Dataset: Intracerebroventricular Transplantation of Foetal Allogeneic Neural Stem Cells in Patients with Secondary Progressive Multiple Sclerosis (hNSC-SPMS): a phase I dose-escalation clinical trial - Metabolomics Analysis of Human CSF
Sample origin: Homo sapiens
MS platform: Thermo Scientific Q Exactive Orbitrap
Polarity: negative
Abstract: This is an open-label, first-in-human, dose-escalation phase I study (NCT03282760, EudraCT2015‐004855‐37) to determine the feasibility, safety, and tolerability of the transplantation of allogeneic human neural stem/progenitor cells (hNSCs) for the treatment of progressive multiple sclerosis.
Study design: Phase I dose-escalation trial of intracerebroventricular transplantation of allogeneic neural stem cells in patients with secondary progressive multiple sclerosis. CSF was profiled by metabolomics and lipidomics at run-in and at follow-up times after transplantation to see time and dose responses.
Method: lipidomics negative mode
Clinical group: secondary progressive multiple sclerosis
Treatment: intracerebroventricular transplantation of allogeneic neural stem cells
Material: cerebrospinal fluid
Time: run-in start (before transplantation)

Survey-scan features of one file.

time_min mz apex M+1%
0.39 434.9487 4.4e4 -
0.39 194.0930 4.2e4 -
0.39 522.9182 3.9e4 -
0.39 412.9203 3.7e4 -
0.39 155.0816 3.4e4 -
0.40 232.9654 1.1e5 -
0.40 286.9740 1.1e5 -
0.40 227.0411 1.1e5 -
0.40 290.9245 8.0e4 -
0.40 227.1011 7.2e4 -
0.40 436.9646 7.1e4 -
0.40 628.9659 6.9e4 -
0.40 546.9627 6.5e4 -
0.40 658.9556 6.0e4 -
0.40 204.9702 5.9e4 -
0.40 710.9696 5.5e4 -
0.40 173.1037 5.4e4 -
0.40 494.9231 5.0e4 -
0.40 204.1139 5.0e4 -
0.40 165.0660 4.8e4 -
0.40 516.9525 4.6e4 -
0.40 282.9582 4.4e4 -
0.40 334.9508 4.4e4 -
0.40 255.1076 3.9e4 -
0.41 358.9954 1.1e5 -
0.41 276.9920 9.9e4 -
0.41 248.9969 9.3e4 -
0.41 224.0316 7.4e4 -
0.41 220.1090 4.7e4 -
0.41 217.1092 4.5e4 -
0.41 192.1138 4.2e4 -
0.41 153.0660 3.9e4 -
0.41 229.1093 3.4e4 -
0.41 272.9583 3.3e4 -
0.41 388.9849 3.1e4 -
0.41 182.0928 3.0e4 -
0.41 213.0850 2.6e4 -
0.41 215.0934 2.6e4 -
0.41 159.0668 2.5e4 -
0.42 561.9822 3.7e4 -
0.42 205.1090 3.5e4 -
0.42 275.1517 3.0e4 -
0.42 164.0821 9.9e4 -
0.42 382.9565 6.1e4 -
0.42 188.0823 4.9e4 -
0.42 464.9595 4.8e4 -
0.42 300.9532 3.0e4 -
0.42 232.1091 2.7e4 -
0.42 219.1136 2.6e4 -
0.43 190.0979 7.9e4 -
0.43 181.0976 7.1e4 -
0.43 176.0822 6.9e4 -
0.43 167.0817 6.5e4 -
0.43 248.1406 5.2e4 -
0.43 202.0981 4.7e4 -
0.43 206.0931 4.3e4 -
0.43 208.1087 4.1e4 -
0.43 184.0973 3.6e4 -
0.43 166.0977 3.5e4 -
0.43 365.0320 3.3e4 -
0.43 210.1244 3.2e4 -
0.43 263.1517 2.3e4 -
0.43 302.9168 2.2e4 -
0.43 218.0933 2.2e4 -
0.43 226.1196 1.7e4 -
0.44 145.0972 7.3e4 -
0.44 283.0289 5.6e4 -
0.44 192.0773 2.5e4 -
0.44 238.1197 1.8e4 -
0.45 286.9342 1.9e4 -
0.45 317.0371 1.4e4 -
0.47 222.1245 5.6e4 -
0.47 204.0774 1.3e4 -
0.48 233.1044 1.6e4 -
0.50 174.0665 3.2e4 -
0.50 321.1198 1.9e4 -
0.50 206.9421 1.5e4 -
0.50 433.0194 1.1e4 -
0.50 258.1250 1.1e4 -
0.50 227.0936 1.0e4 -
0.50 298.1776 8.0e3 -
0.51 153.1024 7.7e4 -
0.51 148.0507 3.1e4 -
0.51 179.1013 1.6e4 -
0.51 178.9720 1.4e4 -
0.51 138.0662 1.3e4 -
0.51 185.1289 1.1e4 -
0.51 255.1717 1.0e4 -
0.51 320.9273 2.1e4 -
0.51 310.9313 1.9e4 -
0.51 134.0349 1.9e4 -
0.51 185.0822 1.4e4 -
0.51 171.0768 1.2e4 -
0.52 209.0667 3.9e4 -
0.52 323.9266 3.2e4 -
0.52 152.9672 1.9e4 -
0.52 322.9256 1.6e4 -
0.52 328.9288 1.5e4 -
0.52 307.9318 1.1e4 -
0.52 168.0364 1.1e4 -
